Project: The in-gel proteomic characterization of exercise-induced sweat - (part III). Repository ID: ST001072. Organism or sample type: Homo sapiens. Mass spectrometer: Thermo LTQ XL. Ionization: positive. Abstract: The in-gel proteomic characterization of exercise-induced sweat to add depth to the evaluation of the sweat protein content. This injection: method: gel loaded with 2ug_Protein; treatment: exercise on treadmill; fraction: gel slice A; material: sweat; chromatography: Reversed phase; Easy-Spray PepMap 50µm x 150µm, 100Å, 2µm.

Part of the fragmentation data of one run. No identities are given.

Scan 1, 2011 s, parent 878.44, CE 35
861.50,1.00;860.56,0.77;850.44,0.60;765.35,0.59;833.56,0.16;
843.46,0.15;761.43,0.13;779.43,0.13;551.33,0.11;859.79,0.11;
664.49,0.10;763.52,0.08;692.49,0.08;650.42,0.08

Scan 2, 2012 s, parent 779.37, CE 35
762.39,1.00;761.48,0.88;666.33,0.43;760.61,0.40;751.40,0.37;
664.45,0.27;551.25,0.27;744.38,0.21;480.30,0.18;734.44,0.17;
743.38,0.11;534.24,0.10;647.32,0.10;437.21,0.09

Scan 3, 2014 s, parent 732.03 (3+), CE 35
766.54,1.00;663.52,0.64;714.36,0.57;878.46,0.35;717.49,0.30;
757.55,0.29;693.54,0.29;896.16,0.26;713.34,0.26;701.66,0.24;
991.44,0.23;669.59,0.22;879.46,0.22;715.07,0.22

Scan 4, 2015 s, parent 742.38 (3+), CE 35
711.16,1.00;677.50,0.94;805.52,0.76;731.16,0.73;417.32,0.57;
905.22,0.57;530.42,0.56;848.67,0.56;766.36,0.55;878.48,0.53;
1033.11,0.50;1024.74,0.46;991.57,0.43;997.85,0.41

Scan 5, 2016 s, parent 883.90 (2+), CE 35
749.43,1.00;1000.43,0.47;866.17,0.46;662.42,0.30;1330.51,0.26;
862.59,0.25;419.23,0.22;1348.54,0.20;1018.40,0.19;975.61,0.14;
1087.48,0.11;605.43,0.09;774.38,0.08;1105.41,0.07

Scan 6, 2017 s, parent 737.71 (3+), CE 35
1033.30,1.00;905.20,0.76;711.16,0.56;1024.74,0.54;726.42,0.49;
896.76,0.48;997.79,0.47;878.50,0.46;663.40,0.45;766.45,0.44;
403.26,0.42;560.98,0.37;791.52,0.36;962.30,0.35

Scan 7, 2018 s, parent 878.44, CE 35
861.48,1.00;860.54,0.83;850.46,0.65;765.32,0.61;843.54,0.15;
833.51,0.15;761.41,0.14;779.52,0.13;551.29,0.11;664.48,0.10;
859.77,0.10;692.46,0.09;763.46,0.08;666.34,0.08

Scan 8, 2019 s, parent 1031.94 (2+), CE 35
777.53,1.00;690.45,0.43;1268.56,0.32;1014.63,0.27;1286.43,0.25;
890.61,0.23;447.28,0.22;1602.80,0.20;778.57,0.20;1013.84,0.19;
1616.60,0.17;1355.49,0.17;1315.74,0.14;1373.49,0.14

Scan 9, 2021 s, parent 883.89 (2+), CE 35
749.37,1.00;866.20,0.50;1000.37,0.45;862.42,0.31;662.34,0.30;
1330.56,0.24;1018.44,0.22;419.26,0.22;1348.61,0.20;975.56,0.14;
1087.41,0.13;774.23,0.11;605.36,0.11;1105.42,0.07

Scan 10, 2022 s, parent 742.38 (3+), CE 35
711.20,1.00;677.50,0.98;766.54,0.89;731.11,0.79;1033.33,0.77;
805.56,0.67;530.36,0.64;417.31,0.60;848.71,0.54;878.52,0.53;
991.59,0.47;1120.62,0.42;775.12,0.42;839.94,0.41

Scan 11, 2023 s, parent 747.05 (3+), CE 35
691.45,1.00;735.74,0.99;766.34,0.84;544.41,0.83;819.59,0.76;
848.63,0.76;710.92,0.70;905.27,0.59;729.28,0.52;878.54,0.50;
431.35,0.48;1033.33,0.43;1120.66,0.42;839.86,0.38

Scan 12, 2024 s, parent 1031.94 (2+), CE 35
777.60,1.00;690.42,0.52;1268.52,0.42;1014.24,0.39;1013.43,0.35;
1286.53,0.28;890.53,0.27;1450.73,0.26;1616.53,0.21;1003.76,0.19;
1355.53,0.19;447.33,0.18;1163.83,0.17;1373.47,0.14

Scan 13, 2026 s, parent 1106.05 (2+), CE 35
1087.43,1.00;1069.46,0.51;1088.50,0.36;1070.55,0.19;1091.57,0.14;
1089.46,0.12;1547.78,0.11;1333.76,0.11;957.26,0.10;878.60,0.10;
1220.58,0.09;1548.79,0.09;1432.76,0.09;779.34,0.07

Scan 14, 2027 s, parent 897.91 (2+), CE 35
777.49,1.00;1000.48,0.40;690.42,0.37;880.18,0.27;447.29,0.19;
1018.40,0.18;1330.55,0.14;1348.47,0.12;633.43,0.12;1087.43,0.11;
1003.67,0.11;872.58,0.08;774.30,0.08;1105.45,0.07

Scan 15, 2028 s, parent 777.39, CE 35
759.45,1.00;760.47,0.69;633.41,0.31;447.27,0.27;742.42,0.18;
741.41,0.15;715.46,0.13;586.27,0.12;276.16,0.12;733.54,0.10;
716.42,0.09;390.25,0.09;747.41,0.08;585.28,0.08

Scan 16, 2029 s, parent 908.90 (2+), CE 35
887.22,1.00;891.37,0.84;878.27,0.71;894.87,0.50;890.36,0.46;
899.90,0.34;886.30,0.33;900.63,0.32;895.63,0.27;893.97,0.24;
864.84,0.22;869.36,0.18;830.82,0.16;885.24,0.15

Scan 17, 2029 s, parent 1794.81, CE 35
1777.85,1.00;1776.84,0.99;777.43,0.48;1759.83,0.40;1758.80,0.30;
690.46,0.19;1778.97,0.17;1766.91,0.15;1750.88,0.14;890.50,0.13;
1330.55,0.13;1760.85,0.10;1733.03,0.10;1348.59,0.10

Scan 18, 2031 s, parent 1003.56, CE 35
777.50,1.00;985.68,0.98;986.64,0.78;690.47,0.34;447.30,0.27;
968.61,0.25;633.46,0.18;967.53,0.17;759.46,0.16;941.53,0.10;
760.44,0.09;959.67,0.08;812.48,0.08;890.51,0.08

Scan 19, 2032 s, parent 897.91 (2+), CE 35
777.41,1.00;1000.40,0.42;690.38,0.39;447.31,0.22;879.97,0.19;
1018.48,0.17;1330.47,0.16;1348.62,0.12;1003.65,0.11;633.40,0.11;
1087.57,0.10;774.32,0.08;880.61,0.07;1105.48,0.07

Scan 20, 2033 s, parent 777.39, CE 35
759.52,1.00;760.50,0.72;633.36,0.32;447.36,0.27;742.35,0.18;
741.35,0.17;715.46,0.13;586.33,0.12;733.50,0.12;390.31,0.10;
276.28,0.10;716.45,0.09;747.40,0.08;585.35,0.08

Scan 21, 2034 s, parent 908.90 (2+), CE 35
887.31,1.00;891.37,0.75;878.71,0.61;900.71,0.49;894.87,0.44;
899.96,0.40;877.82,0.33;892.22,0.32;890.42,0.32;895.73,0.29;
886.37,0.24;893.94,0.17;799.40,0.16;865.64,0.15

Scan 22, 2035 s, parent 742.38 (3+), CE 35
731.07,1.00;677.56,0.74;1033.39,0.73;805.52,0.71;710.96,0.64;
766.73,0.59;417.20,0.51;848.68,0.46;878.52,0.44;530.39,0.41;
997.85,0.38;560.91,0.37;711.66,0.33;1024.80,0.32

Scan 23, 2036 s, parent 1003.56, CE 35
777.43,1.00;985.69,0.93;986.66,0.80;690.43,0.37;447.25,0.27;
968.51,0.25;633.48,0.16;984.88,0.16;967.45,0.16;759.46,0.16;
941.69,0.10;959.69,0.10;760.46,0.08;890.59,0.08

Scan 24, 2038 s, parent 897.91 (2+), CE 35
777.49,1.00;1000.43,0.41;690.42,0.36;447.27,0.20;879.92,0.17;
1018.47,0.17;1330.56,0.16;1003.61,0.13;1087.45,0.12;633.44,0.12;
1348.53,0.10;880.58,0.09;872.54,0.07;1105.51,0.07

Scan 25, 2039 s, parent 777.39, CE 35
759.48,1.00;760.50,0.75;633.35,0.34;447.34,0.27;742.40,0.18;
741.43,0.17;715.39,0.16;586.28,0.13;733.54,0.11;276.24,0.10;
390.29,0.09;747.38,0.09;585.31,0.08;716.43,0.08

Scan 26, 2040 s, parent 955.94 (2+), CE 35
777.54,1.00;690.47,0.43;1116.46,0.41;938.68,0.33;890.57,0.31;
1450.81,0.29;778.53,0.28;1003.49,0.27;447.29,0.26;1134.52,0.24;
1163.69,0.22;937.98,0.20;1464.57,0.16;1292.67,0.16

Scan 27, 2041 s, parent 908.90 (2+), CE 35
890.63,1.00;886.97,0.82;878.28,0.80;891.66,0.70;900.24,0.53;
894.84,0.45;887.62,0.36;886.16,0.31;893.95,0.27;895.57,0.25;
869.26,0.23;799.51,0.19;873.61,0.17;830.69,0.16

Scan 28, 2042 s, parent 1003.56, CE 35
777.50,1.00;985.68,0.95;986.61,0.75;690.46,0.34;968.70,0.26;
447.34,0.24;984.92,0.20;967.57,0.15;633.48,0.14;759.43,0.13;
760.47,0.09;942.61,0.09;811.42,0.09;959.71,0.09

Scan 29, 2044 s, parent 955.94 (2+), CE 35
777.47,1.00;938.60,0.89;937.85,0.65;690.40,0.55;1116.53,0.46;
1134.49,0.34;890.57,0.32;1450.67,0.32;939.44,0.25;1464.64,0.23;
447.32,0.21;1292.58,0.21;1393.55,0.19;633.25,0.19

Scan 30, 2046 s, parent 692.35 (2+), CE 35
673.41,1.00;656.41,0.93;674.40,0.92;448.34,0.25;657.42,0.23;
675.49,0.19;447.29,0.18;655.46,0.17;630.43,0.15;647.44,0.14;
629.41,0.14;276.24,0.14;499.30,0.11;612.36,0.10

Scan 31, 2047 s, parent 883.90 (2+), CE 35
749.43,1.00;866.26,0.55;1000.44,0.50;862.50,0.32;662.44,0.26;
777.48,0.24;1330.62,0.23;1018.44,0.22;419.27,0.21;1348.53,0.18;
975.61,0.13;1087.50,0.11;690.47,0.11;865.44,0.11

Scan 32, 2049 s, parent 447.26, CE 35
429.25,1.00;430.26,0.76;412.29,0.67;276.18,0.60;175.07,0.57;
395.24,0.49;368.11,0.34;385.29,0.30;403.40,0.27;394.27,0.14;
411.32,0.13;258.17,0.13;373.20,0.12;386.33,0.11

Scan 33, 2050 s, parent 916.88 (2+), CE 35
895.16,1.00;886.27,0.45;899.66,0.27;898.94,0.16;896.08,0.10;
873.63,0.09;872.91,0.09;887.12,0.09;877.76,0.08;885.45,0.07;
901.90,0.06;864.30,0.06;907.92,0.06;902.65,0.05

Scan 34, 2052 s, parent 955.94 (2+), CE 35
777.60,1.00;937.78,0.69;690.40,0.60;890.51,0.49;1134.63,0.39;
1450.87,0.38;1003.59,0.36;1521.73,0.30;1116.55,0.29;447.37,0.29;
1163.71,0.28;1221.77,0.25;1203.52,0.25;938.77,0.21

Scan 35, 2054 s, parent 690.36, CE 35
672.51,1.00;655.40,0.90;673.47,0.80;447.34,0.59;628.36,0.23;
654.56,0.22;646.47,0.19;276.20,0.17;629.34,0.14;390.39,0.14;
611.53,0.12;671.87,0.11;498.29,0.11;637.45,0.10

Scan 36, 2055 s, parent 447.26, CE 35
429.26,1.00;430.27,0.76;412.29,0.68;276.20,0.59;175.16,0.58;
395.26,0.43;403.34,0.31;385.24,0.30;368.14,0.30;394.45,0.21;
411.40,0.17;386.31,0.13;258.16,0.12;373.29,0.11

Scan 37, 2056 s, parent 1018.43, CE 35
1000.47,1.00;999.71,0.19;982.49,0.09;990.56,0.08;887.45,0.06;
749.49,0.04;973.39,0.04;905.46,0.04;947.49,0.04;944.22,0.03;
929.42,0.03;774.45,0.03;860.59,0.03;972.47,0.03

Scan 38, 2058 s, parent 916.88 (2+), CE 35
895.17,1.00;886.19,0.57;899.01,0.19;873.19,0.19;899.67,0.17;
898.40,0.13;902.16,0.10;864.16,0.10;893.21,0.09;894.38,0.09;
877.63,0.08;885.34,0.06;876.83,0.06;890.24,0.05

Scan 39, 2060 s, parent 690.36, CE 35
655.44,1.00;672.37,0.99;673.37,0.96;447.30,0.55;654.55,0.26;
646.26,0.24;628.44,0.21;276.21,0.19;629.37,0.15;390.37,0.13;
633.44,0.10;611.46,0.10;637.42,0.10;671.64,0.09

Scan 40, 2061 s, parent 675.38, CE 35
657.33,1.00;656.30,0.99;639.55,0.36;658.21,0.36;666.06,0.30;
666.92,0.25;631.42,0.20;638.53,0.19;628.38,0.18;536.39,0.16;
560.84,0.15;417.34,0.15;629.45,0.15;575.28,0.14

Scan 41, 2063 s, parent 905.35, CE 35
887.32,1.00;869.38,0.06;877.34,0.04;834.41,0.04;758.19,0.03;
882.66,0.02;816.38,0.02;860.37,0.02;840.42,0.02

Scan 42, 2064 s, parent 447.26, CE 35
429.22,1.00;430.27,0.81;412.27,0.66;276.16,0.58;395.34,0.55;
175.16,0.51;403.29,0.31;385.22,0.29;368.30,0.26;394.24,0.17;
411.23,0.15;386.29,0.14;258.16,0.12;401.26,0.10

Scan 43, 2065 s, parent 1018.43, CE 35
1000.44,1.00;999.57,0.12;887.34,0.08;982.50,0.08;749.40,0.07;
990.58,0.05;929.48,0.04;1001.45,0.04;947.41,0.03;905.58,0.03;
773.49,0.03;774.58,0.03;972.63,0.03;964.63,0.02

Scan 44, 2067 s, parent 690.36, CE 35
672.38,1.00;655.42,0.93;673.41,0.88;447.30,0.50;654.54,0.22;
628.39,0.21;276.20,0.16;629.42,0.15;646.56,0.14;390.25,0.13;
637.30,0.12;499.18,0.09;611.38,0.08;633.47,0.08

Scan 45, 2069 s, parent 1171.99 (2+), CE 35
1068.67,1.00;841.45,0.86;1154.08,0.68;1634.08,0.61;1432.69,0.54;
1345.62,0.53;1576.85,0.41;1100.09,0.41;1011.69,0.39;580.32,0.32;
1780.96,0.30;784.60,0.30;1231.71,0.29;1153.42,0.25

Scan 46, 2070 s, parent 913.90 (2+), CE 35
777.46,1.00;895.91,0.48;890.69,0.42;1032.41,0.38;809.49,0.30;
690.51,0.29;447.34,0.22;895.02,0.21;892.01,0.20;896.58,0.17;
1050.39,0.15;1000.47,0.15;1362.52,0.14;722.42,0.13

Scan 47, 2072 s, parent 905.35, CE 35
887.44,1.00;886.83,0.28;869.51,0.08;877.42,0.05;816.31,0.04;
868.81,0.04;758.16,0.04;834.40,0.03;882.49,0.03;675.21,0.03;
873.60,0.03;841.76,0.03;888.34,0.03;618.24,0.02

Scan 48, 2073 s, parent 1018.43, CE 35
1000.44,1.00;999.82,0.34;982.51,0.09;887.43,0.07;944.64,0.05;
905.60,0.04;749.38,0.04;990.36,0.04;1001.26,0.03;973.41,0.03;
860.40,0.03;986.13,0.03;774.39,0.03;800.47,0.02

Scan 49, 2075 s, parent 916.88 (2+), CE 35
894.89,1.00;895.63,0.96;886.28,0.94;899.29,0.69;872.89,0.20;
877.24,0.19;873.66,0.19;887.03,0.18;864.20,0.16;902.31,0.15;
900.17,0.14;908.09,0.12;878.13,0.10;898.38,0.09

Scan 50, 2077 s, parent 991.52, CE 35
974.65,1.00;973.64,0.99;878.59,0.60;963.62,0.56;972.87,0.25;
892.51,0.20;877.84,0.17;860.50,0.16;946.51,0.15;956.47,0.15;
664.47,0.10;887.47,0.10;955.45,0.10;905.55,0.09

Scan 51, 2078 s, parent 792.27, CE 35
774.41,1.00;773.63,0.26;775.45,0.15;756.44,0.08;557.35,0.04;
755.67,0.04

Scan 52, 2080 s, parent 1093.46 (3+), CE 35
1075.60,1.00;1076.60,0.51;1074.80,0.48;1311.47,0.30;929.44,0.27;
1057.56,0.21;992.61,0.21;912.56,0.21;858.57,0.17;911.82,0.16;
928.46,0.16;991.61,0.15;1032.81,0.15;1034.40,0.15

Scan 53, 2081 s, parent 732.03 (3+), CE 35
766.86,1.00;714.34,0.88;663.38,0.86;713.43,0.72;878.60,0.50;
686.16,0.47;722.96,0.44;702.03,0.42;687.58,0.42;650.04,0.31;
791.63,0.31;585.51,0.31;896.04,0.27;696.13,0.25

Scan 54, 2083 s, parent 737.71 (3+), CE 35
1033.38,1.00;896.71,0.76;726.54,0.53;403.26,0.52;997.80,0.52;
766.63,0.51;663.38,0.51;710.97,0.50;878.52,0.47;905.58,0.47;
560.98,0.46;1091.62,0.41;848.71,0.40;791.54,0.40

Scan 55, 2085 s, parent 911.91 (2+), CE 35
805.48,1.00;893.83,0.62;888.98,0.58;880.18,0.46;1000.48,0.45;
887.35,0.36;447.30,0.29;892.94,0.26;1358.48,0.20;889.77,0.20;
787.48,0.20;1018.38,0.20;1031.64,0.19;690.44,0.18

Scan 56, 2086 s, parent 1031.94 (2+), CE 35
777.40,1.00;1013.79,0.45;690.48,0.42;1286.54,0.29;1268.47,0.28;
1450.82,0.27;890.64,0.24;447.38,0.22;1373.51,0.20;985.72,0.19;
1521.77,0.18;1602.63,0.15;1014.66,0.14;633.47,0.14

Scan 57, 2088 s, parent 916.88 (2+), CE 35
895.11,1.00;886.22,0.49;899.26,0.38;873.01,0.16;898.31,0.14;
864.15,0.09;893.25,0.09;901.90,0.07;877.57,0.07;862.26,0.05;
879.80,0.05;876.89,0.05;883.65,0.04;890.28,0.04

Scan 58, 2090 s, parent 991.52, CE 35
973.47,1.00;974.47,0.93;878.68,0.63;963.68,0.49;972.45,0.17;
892.53,0.16;878.02,0.15;860.59,0.15;946.55,0.15;664.41,0.14;
956.62,0.13;861.36,0.12;764.49,0.09;876.53,0.09

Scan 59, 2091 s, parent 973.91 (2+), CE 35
777.45,1.00;690.44,0.41;1152.43,0.40;955.84,0.34;890.54,0.29;
1170.43,0.24;447.32,0.22;1039.27,0.17;1257.47,0.15;1482.55,0.15;
1003.61,0.13;1239.47,0.13;1500.77,0.12;1057.44,0.09

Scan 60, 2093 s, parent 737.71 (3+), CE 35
1033.65,1.00;711.11,0.96;997.85,0.85;896.66,0.78;766.60,0.75;
663.47,0.72;905.01,0.72;1024.73,0.72;403.27,0.71;726.18,0.68;
560.97,0.63;1033.02,0.61;791.59,0.56;905.63,0.55

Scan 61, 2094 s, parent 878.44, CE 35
860.49,1.00;861.45,0.96;765.40,0.52;850.49,0.49;859.51,0.30;
843.50,0.20;833.43,0.18;761.37,0.15;842.52,0.14;779.39,0.11;
551.30,0.11;664.39,0.09;841.74,0.09;792.11,0.09

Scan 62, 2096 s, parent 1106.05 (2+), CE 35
1087.54,1.00;1088.70,0.79;1333.63,0.46;1091.61,0.43;1069.55,0.41;
1547.79,0.36;878.44,0.31;1548.80,0.28;1432.73,0.27;1220.59,0.26;
991.46,0.24;779.42,0.22;1070.49,0.22;956.64,0.19

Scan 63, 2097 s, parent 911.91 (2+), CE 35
888.88,1.00;893.14,0.92;880.04,0.73;894.14,0.68;805.49,0.50;
889.70,0.38;887.24,0.29;880.81,0.28;1000.40,0.25;871.12,0.21;
866.79,0.17;690.44,0.17;857.98,0.15;447.34,0.15

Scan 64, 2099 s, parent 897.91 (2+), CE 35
777.47,1.00;690.45,0.37;1000.54,0.37;778.53,0.28;447.32,0.23;
880.63,0.20;1018.43,0.17;1330.57,0.14;1001.53,0.14;633.45,0.13;
880.02,0.13;1348.55,0.11;1087.52,0.11;1003.69,0.10

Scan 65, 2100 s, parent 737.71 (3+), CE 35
1033.35,1.00;711.17,0.76;726.47,0.61;766.59,0.47;663.43,0.43;
403.31,0.43;904.99,0.41;848.70,0.38;791.44,0.38;905.68,0.36;
989.31,0.34;896.28,0.34;878.46,0.34;561.07,0.31

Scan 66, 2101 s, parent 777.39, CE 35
759.38,1.00;760.42,0.73;633.42,0.34;447.34,0.26;742.47,0.17;
741.46,0.16;733.51,0.13;586.40,0.12;715.52,0.12;276.18,0.11;
716.51,0.10;747.42,0.09;585.25,0.08;690.43,0.07

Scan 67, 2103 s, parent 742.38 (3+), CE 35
731.10,1.00;711.16,0.79;805.51,0.66;677.47,0.58;1033.47,0.58;
896.63,0.53;417.27,0.51;530.38,0.47;848.73,0.44;840.27,0.44;
878.54,0.42;766.46,0.35;1120.75,0.34;725.38,0.33

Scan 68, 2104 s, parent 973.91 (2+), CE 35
777.49,1.00;690.42,0.43;956.30,0.31;890.59,0.29;447.28,0.23;
955.43,0.23;1152.48,0.21;1170.54,0.20;778.50,0.19;633.35,0.12;
1500.28,0.10;1239.32,0.10;1482.71,0.10;906.80,0.10

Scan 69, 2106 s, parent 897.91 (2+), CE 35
777.50,1.00;1000.49,0.41;690.43,0.36;880.23,0.27;447.32,0.22;
1330.61,0.15;1003.67,0.13;1018.45,0.13;633.42,0.13;1348.52,0.10;
1087.57,0.10;872.51,0.07;1105.51,0.07;869.42,0.07

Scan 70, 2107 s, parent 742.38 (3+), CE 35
731.19,1.00;711.20,0.96;677.51,0.92;805.60,0.84;766.29,0.66;
878.50,0.58;530.37,0.58;896.70,0.52;1033.65,0.51;417.26,0.51;
905.23,0.48;1032.97,0.44;1120.61,0.43;848.49,0.40

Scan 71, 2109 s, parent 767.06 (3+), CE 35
1077.33,1.00;1068.43,0.37;755.64,0.28;977.57,0.21;596.60,0.10;
653.48,0.10;749.83,0.08;1069.15,0.08;1060.21,0.08;746.59,0.07;
719.50,0.07;605.31,0.07;1063.29,0.06;1020.55,0.06

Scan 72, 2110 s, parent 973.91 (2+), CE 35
777.54,1.00;690.49,0.45;955.54,0.43;447.37,0.28;956.33,0.28;
1170.45,0.26;1152.48,0.26;890.69,0.25;1257.55,0.16;1500.47,0.15;
1039.39,0.14;633.42,0.13;906.95,0.13;1003.73,0.12

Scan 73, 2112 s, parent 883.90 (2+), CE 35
749.44,1.00;866.13,0.73;1000.42,0.49;862.54,0.30;662.35,0.29;
1330.56,0.25;1018.48,0.23;1348.52,0.20;777.52,0.18;1068.61,0.18;
419.30,0.17;975.61,0.14;1087.52,0.14;1069.60,0.12

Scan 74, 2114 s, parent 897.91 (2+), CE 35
777.53,1.00;1000.46,0.42;690.42,0.40;880.26,0.33;778.52,0.29;
447.32,0.23;1018.38,0.16;633.38,0.13;1330.61,0.13;1001.52,0.13;
1087.45,0.13;1003.63,0.12;691.50,0.10;774.39,0.09

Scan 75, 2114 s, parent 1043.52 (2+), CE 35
1193.57,1.00;893.43,0.96;875.53,0.50;1025.87,0.46;1175.50,0.35;
1176.52,0.28;876.55,0.17;1680.79,0.13;1194.56,0.10;1026.66,0.09;
894.49,0.08;1094.46,0.07;992.69,0.07;1007.44,0.07

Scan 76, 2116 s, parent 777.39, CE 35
759.43,1.00;760.46,0.72;633.37,0.32;447.28,0.28;742.38,0.17;
741.42,0.17;715.49,0.15;586.34,0.12;276.29,0.10;733.54,0.10;
716.49,0.08;390.29,0.08;698.46,0.07;585.24,0.07

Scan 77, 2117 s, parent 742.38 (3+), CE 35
677.56,1.00;731.02,0.82;805.50,0.78;710.78,0.70;766.40,0.65;
417.21,0.54;905.21,0.50;878.42,0.48;724.37,0.48;702.06,0.48;
530.48,0.46;991.49,0.45;1033.58,0.43;1032.86,0.43

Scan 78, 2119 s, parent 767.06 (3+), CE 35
749.37,1.00;748.49,0.54;1077.21,0.46;750.35,0.39;991.83,0.32;
757.66,0.30;755.57,0.27;653.42,0.24;738.50,0.23;745.30,0.23;
702.44,0.21;735.93,0.21;977.70,0.20;650.75,0.19

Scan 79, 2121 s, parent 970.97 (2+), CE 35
905.25,1.00;848.73,0.71;878.50,0.62;896.45,0.62;1120.56,0.53;
839.90,0.35;1063.51,0.34;953.97,0.32;991.56,0.27;950.51,0.24;
1548.83,0.20;897.16,0.19;1121.58,0.19;891.17,0.18

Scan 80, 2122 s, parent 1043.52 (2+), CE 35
893.45,1.00;1193.48,0.96;1026.04,0.73;875.54,0.49;1175.57,0.40;
1176.55,0.29;876.51,0.18;1680.68,0.16;1194.56,0.10;894.52,0.09;
992.59,0.09;928.67,0.09;1007.45,0.07;1094.55,0.06

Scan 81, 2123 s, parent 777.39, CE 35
759.43,1.00;760.40,0.71;633.51,0.33;447.33,0.28;741.44,0.21;
742.45,0.19;586.33,0.14;715.38,0.14;733.43,0.13;716.36,0.12;
276.16,0.11;585.37,0.09;390.25,0.09;747.48,0.09

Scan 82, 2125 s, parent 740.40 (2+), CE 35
1017.63,1.00;722.29,0.73;813.63,0.58;685.48,0.44;387.28,0.36;
960.61,0.35;1180.72,0.30;1093.50,0.29;500.41,0.29;1305.70,0.28;
590.83,0.26;1206.46,0.23;274.22,0.19;728.26,0.14

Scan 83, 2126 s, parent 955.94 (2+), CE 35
777.46,1.00;690.39,0.55;1116.48,0.42;938.58,0.37;890.61,0.32;
1450.87,0.32;1221.58,0.30;1003.43,0.29;937.29,0.29;1163.51,0.28;
1134.38,0.27;1446.68,0.24;447.36,0.22;937.94,0.22

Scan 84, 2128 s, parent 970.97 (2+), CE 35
904.90,1.00;878.52,0.86;1120.64,0.82;896.26,0.81;848.47,0.67;
1063.42,0.48;953.66,0.45;991.58,0.39;840.12,0.36;1548.78,0.33;
950.36,0.32;821.33,0.30;891.06,0.25;839.39,0.24

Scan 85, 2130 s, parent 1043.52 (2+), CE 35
1193.50,1.00;893.45,0.90;1025.63,0.40;875.48,0.38;1176.65,0.33;
1175.54,0.31;1026.43,0.28;876.51,0.20;1680.76,0.16;1194.56,0.11;
928.63,0.11;1007.46,0.09;974.64,0.08;894.52,0.08

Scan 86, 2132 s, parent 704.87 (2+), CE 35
781.51,1.00;668.36,0.98;944.68,0.87;686.74,0.84;1045.67,0.56;
610.19,0.33;1158.72,0.32;695.20,0.31;696.00,0.30;723.44,0.28;
687.41,0.24;505.44,0.23;447.25,0.18;741.34,0.17

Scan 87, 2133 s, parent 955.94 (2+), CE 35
777.41,1.00;938.32,0.72;1450.71,0.45;690.46,0.39;1116.46,0.39;
937.31,0.34;1464.70,0.31;890.68,0.27;1134.50,0.26;447.36,0.24;
1163.74,0.23;1221.58,0.22;1521.95,0.19;1292.59,0.19

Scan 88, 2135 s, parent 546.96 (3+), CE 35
720.16,1.00;529.17,0.14;528.20,0.10;663.21,0.10;480.45,0.07;
711.49,0.07;511.04,0.05;173.13,0.05;537.62,0.04;509.05,0.04;
530.17,0.03;535.75,0.03;510.24,0.03;518.28,0.03

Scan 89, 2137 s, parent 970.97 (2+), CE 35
905.19,1.00;848.67,0.59;896.75,0.55;878.50,0.54;1120.60,0.53;
839.89,0.36;953.82,0.31;1063.59,0.30;950.49,0.29;991.55,0.24;
821.44,0.19;1548.80,0.18;891.24,0.18;896.03,0.17

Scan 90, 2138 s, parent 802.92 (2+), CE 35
978.54,1.00;1292.70,0.67;701.89,0.62;1106.67,0.60;785.39,0.49;
891.58,0.42;744.40,0.33;784.41,0.31;616.40,0.26;711.09,0.23;
503.38,0.21;374.27,0.19;1231.58,0.18;786.30,0.16

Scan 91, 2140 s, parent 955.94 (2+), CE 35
777.50,1.00;690.43,0.62;938.60,0.39;890.61,0.37;1116.44,0.37;
937.83,0.33;1450.70,0.32;1134.47,0.31;1003.54,0.29;447.24,0.24;
1163.73,0.24;1464.62,0.22;778.58,0.21;1292.67,0.21
